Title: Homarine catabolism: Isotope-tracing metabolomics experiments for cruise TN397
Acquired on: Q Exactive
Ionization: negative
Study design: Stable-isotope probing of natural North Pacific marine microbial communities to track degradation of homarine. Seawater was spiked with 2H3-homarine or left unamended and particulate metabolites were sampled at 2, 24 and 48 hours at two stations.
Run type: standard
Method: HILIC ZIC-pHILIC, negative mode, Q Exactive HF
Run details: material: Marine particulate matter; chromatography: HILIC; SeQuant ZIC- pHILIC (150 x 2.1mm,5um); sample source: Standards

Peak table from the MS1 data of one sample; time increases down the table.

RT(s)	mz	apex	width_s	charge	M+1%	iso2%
400	77.968	5.4e4	15	-	-	-
401	114.935	7.9e4	30	-	-	-
401	155.036	5.4e4	12	-	-	-
404	80.011	4.6e4	10	-	-	-
404	221.155	3.9e4	20	-	-	-
404	61.002	3.0e5	5	-	-	-
404	117.038	1.0e5	12	-	-	-
404	123.027	1.0e5	17	-	-	-
405	194.906	5.5e4	15	-	-	-
405	350.028	4.5e4	6	-	-	-
405	336.328	4.0e4	8	-	-	-
406	134.046	1.2e5	25	-	-	-
406	96.044	5.2e4	15	-	-	-
406	196.063	3.8e4	18	-	-	-
407	214.081	1.0e5	46	-	-	-
409	102.055	2.0e5	232	-	-	-
409	61.005	7.1e4	22	-	-	-
410	76.987	2.3e5	5	-	-	-
410	76.003	8.6e4	13	-	-	-
410	79.029	5.4e4	9	-	-	-
411	93.045	6.7e4	23	-	-	-
411	84.044	5.2e4	16	-	-	-
411	115.005	3.9e4	17	-	-	-
412	61.986	8.5e4	33	-	-	-
412	204.089	6.1e4	8	-	-	-
413	175.062	4.6e5	4	-	-	-
413	95.024	4.5e5	38	-	-	-
413	108.056	3.8e5	4	-	-	-
413	177.078	3.5e5	5	-	-	-
413	160.062	2.5e5	4	-	-	-
413	200.094	2.2e5	4	-	-	-
413	189.078	2.0e5	13	-	-	-
413	84.019	2.0e5	4	-	-	-
413	119.024	1.9e5	4	-	-	-
413	202.073	1.9e5	5	-	-	-
413	161.046	1.8e5	5	-	-	-
413	110.043	1.8e5	4	-	-	-
413	133.040	1.7e5	4	-	-	-
413	179.057	1.6e5	4	-	-	-
413	225.089	1.6e5	7	-	-	-
413	178.062	1.5e5	7	-	-	-
413	112.040	1.5e5	6	-	-	-
413	151.062	1.4e5	8	-	-	-
413	61.036	1.4e5	24	-	-	-
413	112.051	1.3e5	4	-	-	-
413	201.089	1.2e5	6	-	-	-
413	94.040	1.0e5	13	-	-	-
413	164.046	1.0e5	12	-	-	-
413	174.067	9.8e4	13	-	-	-
413	213.089	9.8e4	9	-	-	-
413	201.078	9.5e4	9	-	-	-
413	193.073	9.5e4	9	-	-	-
413	93.019	9.0e4	17	-	-	-
413	228.089	8.4e4	27	-	-	-
413	110.071	8.2e4	7	-	-	-
413	126.030	8.1e4	16	-	-	-
413	151.051	8.0e4	15	-	-	-
413	137.071	7.4e4	5	-	-	-
413	150.030	6.7e4	29	-	-	-
413	176.057	5.8e4	8	-	-	-
413	108.044	4.9e4	9	-	-	-
414	61.001	3.4e5	6	-	-	-
414	171.139	5.9e4	17	-	-	-
414	114.055	4.7e4	30	-	-	-
414	82.960	5.1e4	17	-	-	-
415	112.985	4.5e4	7	-	-	-
416	61.027	1.2e5	23	-	-	-
416	134.894	4.3e4	7	-	-	-
416	103.039	3.8e4	5	-	-	-
417	91.021	2.6e5	174	-	-	-
419	73.016	8.3e4	64	-	-	-
419	257.939	4.8e4	7	-	-	-
419	139.937	3.9e4	8	-	-	-
420	117.091	6.1e4	27	-	-	-
420	136.027	6.0e4	6	-	-	-
421	157.012	7.9e4	25	-	-	-
421	99.055	4.9e4	5	-	-	-
422	298.957	1.3e5	16	-	-	-
422	369.061	8.5e4	17	-	-	-
422	114.935	6.5e4	16	-	-	-
422	454.045	5.9e4	11	-	-	-
422	117.045	5.2e4	7	-	-	-
422	249.178	4.2e4	7	-	-	-
422	80.024	3.8e4	13	-	-	-
423	346.120	7.1e4	11	-	-	-
423	112.014	5.2e4	26	-	-	-
424	293.176	5.0e4	12	-	-	-
424	151.039	3.9e4	17	-	-	-
424	106.980	2.1e5	6	-	-	-
424	125.990	1.4e5	12	-	-	-
424	211.912	8.5e4	13	-	-	-
424	248.766	7.0e4	13	-	-	-
424	124.916	6.7e4	6	-	-	-
424	125.063	4.6e4	6	-	-	-
425	74.993	7.8e4	21	-	-	-
425	61.004	7.3e4	7	-	-	-
425	112.051	4.6e4	6	-	-	-
426	79.956	3.1e5	14	-	-	-
426	272.972	8.4e4	9	-	-	-
426	146.046	4.6e4	9	-	-	-
427	418.103	4.5e5	13	-	-	-
427	61.115	2.8e5	10	-	-	-
427	122.975	7.1e4	25	-	-	-
427	250.990	6.0e4	7	-	-	-
428	106.980	1.9e5	6	-	-	-
428	115.050	6.6e4	7	-	-	-
428	174.067	5.2e4	6	-	-	-
429	336.080	8.7e4	13	-	-	-
429	80.916	6.2e4	10	-	-	-
429	91.039	4.8e4	16	-	-	-
432	228.070	4.3e4	5	-	-	-
433	239.140	5.5e4	9	-	-	-
433	78.966	4.6e4	20	-	-	-
434	138.019	7.6e4	43	-	-	-
434	171.138	4.6e4	12	-	-	-
435	214.080	9.6e4	13	-	-	-
435	66.009	4.0e5	7	-	-	-
435	94.004	6.5e4	8	-	-	-
435	93.045	5.8e4	9	-	-	-
436	76.003	7.6e4	18	-	-	-
436	80.024	7.3e4	5	-	-	-
437	61.115	2.2e5	7	-	-	-
437	84.027	6.8e4	7	-	-	-
437	77.968	5.0e4	20	-	-	-
437	125.071	4.3e4	18	-	-	-
438	134.035	4.4e5	8	-	-	-
438	131.035	4.4e5	7	1	9	-
438	118.040	4.3e5	7	-	-	-
438	122.035	3.8e5	9	-	-	-
438	147.067	3.3e5	7	-	-	-
438	175.062	3.3e5	7	-	-	-
438	90.009	3.2e5	6	-	-	-
438	135.067	2.9e5	5	-	-	-
438	159.067	2.7e5	7	-	-	-
438	108.056	2.4e5	7	-	-	-
438	177.078	1.9e5	7	-	-	-
438	172.062	1.7e5	7	-	-	-
438	119.024	1.7e5	6	-	-	-
438	116.024	1.6e5	7	-	-	-
438	160.062	1.6e5	6	-	-	-
438	179.057	1.6e5	5	-	-	-
438	200.094	1.5e5	7	-	-	-
438	202.073	1.5e5	5	-	-	-
438	174.078	1.3e5	7	-	-	-
438	189.078	1.3e5	10	-	-	-
438	158.046	1.1e5	6	-	-	-
438	94.040	1.0e5	7	-	-	-
438	201.078	9.8e4	6	-	-	-
438	225.089	9.4e4	7	-	-	-
438	112.040	8.8e4	8	-	-	-
438	178.062	8.6e4	6	-	-	-
438	188.093	7.8e4	27	-	-	-
438	137.046	6.9e4	12	-	-	-
438	149.083	6.8e4	7	-	-	-
438	176.082	6.7e4	19	-	-	-
438	191.057	6.7e4	4	-	-	-
438	109.051	6.7e4	13	-	-	-
438	154.061	6.5e4	5	-	-	-
438	204.089	6.4e4	14	-	-	-
438	150.030	6.3e4	8	-	-	-
438	142.040	6.2e4	9	-	-	-
438	230.105	6.0e4	7	-	-	-
438	228.089	5.7e4	6	-	-	-
438	139.062	5.7e4	8	-	-	-
438	99.055	5.5e4	7	-	-	-
438	91.039	5.5e4	68	-	-	-
438	122.071	5.1e4	16	-	-	-
438	203.093	5.1e4	13	-	-	-
438	147.030	4.6e4	11	-	-	-
438	242.105	4.5e4	7	-	-	-
438	211.074	4.5e4	4	-	-	-
438	137.071	4.2e4	7	-	-	-
438	123.030	4.2e4	10	-	-	-
439	171.067	3.4e5	8	-	-	-
439	186.078	2.3e5	7	-	-	-
439	96.056	2.3e5	11	-	-	-
439	144.056	1.7e5	7	-	-	-
439	133.040	1.5e5	7	-	-	-
439	184.062	1.3e5	5	-	-	-
439	120.019	1.1e5	6	-	-	-
439	174.067	8.2e4	7	-	-	-
439	164.082	7.1e4	11	-	-	-
439	215.105	7.0e4	5	-	-	-
439	123.019	6.9e4	17	-	-	-
439	199.073	6.1e4	9	-	-	-
439	110.071	6.0e4	5	-	-	-
439	108.044	5.5e4	7	-	-	-
439	146.046	4.6e4	7	-	-	-
440	503.192	4.5e4	10	-	-	-
441	122.975	4.5e4	20	-	-	-
442	293.108	2.0e5	27	-	-	-
442	114.935	5.9e4	52	-	-	-
442	239.106	5.4e4	15	-	-	-
443	136.990	6.4e4	12	-	-	-
444	158.072	6.4e4	32	-	-	-
444	156.056	5.7e4	19	-	-	-
445	61.004	1.1e5	15	-	-	-
445	585.216	9.2e4	18	-	-	-
446	228.070	4.8e4	9	-	-	-
447	61.027	7.5e4	14	-	-	-
